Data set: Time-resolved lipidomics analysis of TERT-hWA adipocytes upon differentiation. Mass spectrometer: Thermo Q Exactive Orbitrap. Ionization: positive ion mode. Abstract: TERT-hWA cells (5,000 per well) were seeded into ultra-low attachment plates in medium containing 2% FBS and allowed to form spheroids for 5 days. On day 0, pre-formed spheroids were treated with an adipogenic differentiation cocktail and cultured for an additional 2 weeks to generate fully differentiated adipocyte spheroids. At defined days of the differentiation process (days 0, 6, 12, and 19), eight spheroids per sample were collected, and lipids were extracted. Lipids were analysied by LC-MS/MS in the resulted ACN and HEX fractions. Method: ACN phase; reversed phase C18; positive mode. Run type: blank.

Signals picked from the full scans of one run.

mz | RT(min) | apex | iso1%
636.7031 | 33.85 | 1.0e4 | -
402.2497 | 33.85 | 9.7e3 | -
504.7467 | 33.85 | 9.4e3 | -
394.8315 | 33.85 | 9.0e3 | -
368.2654 | 33.85 | 8.7e3 | -
416.9077 | 33.90 | 1.8e4 | -
360.9064 | 33.90 | 1.1e4 | -
283.8674 | 33.90 | 1.0e4 | -
364.8624 | 33.90 | 9.4e3 | -
253.1209 | 33.90 | 8.3e3 | -
386.2546 | 33.90 | 8.3e3 | -
338.9247 | 33.94 | 1.5e4 | -
568.7151 | 33.94 | 1.2e4 | -
280.1758 | 33.94 | 1.1e4 | -
348.8369 | 33.94 | 7.5e3 | -
498.7835 | 33.99 | 1.3e4 | -
385.8130 | 33.99 | 1.3e4 | -
582.7434 | 33.99 | 1.3e4 | -
356.8496 | 33.99 | 1.2e4 | -
376.8214 | 33.99 | 1.1e4 | -
316.0026 | 33.99 | 9.5e3 | -
276.1450 | 33.99 | 8.6e3 | -
267.2323 | 33.99 | 8.4e3 | -
316.2854 | 34.04 | 1.1e4 | -
310.2021 | 34.04 | 1.0e4 | -
313.8707 | 34.04 | 9.6e3 | -
600.6729 | 34.08 | 9.4e3 | -
271.1909 | 34.08 | 9.2e3 | -
464.2868 | 34.12 | 1.0e4 | -
354.9364 | 34.12 | 9.4e3 | -
260.0020 | 34.12 | 8.8e3 | -
428.7786 | 34.17 | 1.3e4 | -
453.8013 | 34.17 | 9.9e3 | -
556.7082 | 34.22 | 1.2e4 | -
511.7803 | 34.22 | 9.9e3 | -
324.2022 | 34.22 | 9.9e3 | -
345.8612 | 34.22 | 9.6e3 | -
369.3120 | 34.22 | 9.3e3 | -
337.8907 | 34.22 | 9.3e3 | -
310.2385 | 34.22 | 9.1e3 | -
446.7659 | 34.26 | 1.1e4 | -
282.2288 | 34.30 | 1.1e4 | -
258.2436 | 34.30 | 9.6e3 | -
516.6994 | 34.30 | 8.9e3 | -
282.1708 | 34.35 | 1.1e4 | -
455.8027 | 34.40 | 1.0e4 | -
328.2854 | 34.40 | 9.7e3 | -
302.8918 | 34.40 | 9.6e3 | -
414.7762 | 34.40 | 9.2e3 | -
770.7925 | 34.40 | 9.1e3 | -
480.8415 | 34.40 | 8.1e3 | -
578.6905 | 34.44 | 1.1e4 | -
356.2440 | 34.44 | 1.0e4 | -
310.2747 | 34.48 | 9.5e3 | -
379.2527 | 34.53 | 1.0e4 | -
712.7604 | 34.53 | 8.8e3 | -
526.7284 | 34.58 | 1.0e4 | -
636.7039 | 34.62 | 1.1e4 | -
374.2184 | 34.62 | 1.0e4 | -
274.2384 | 34.62 | 9.7e3 | -
357.9133 | 34.62 | 8.6e3 | -
330.1709 | 34.71 | 1.0e4 | -
311.1853 | 34.71 | 8.9e3 | -
610.1851 | 34.80 | 8.6e3 | -
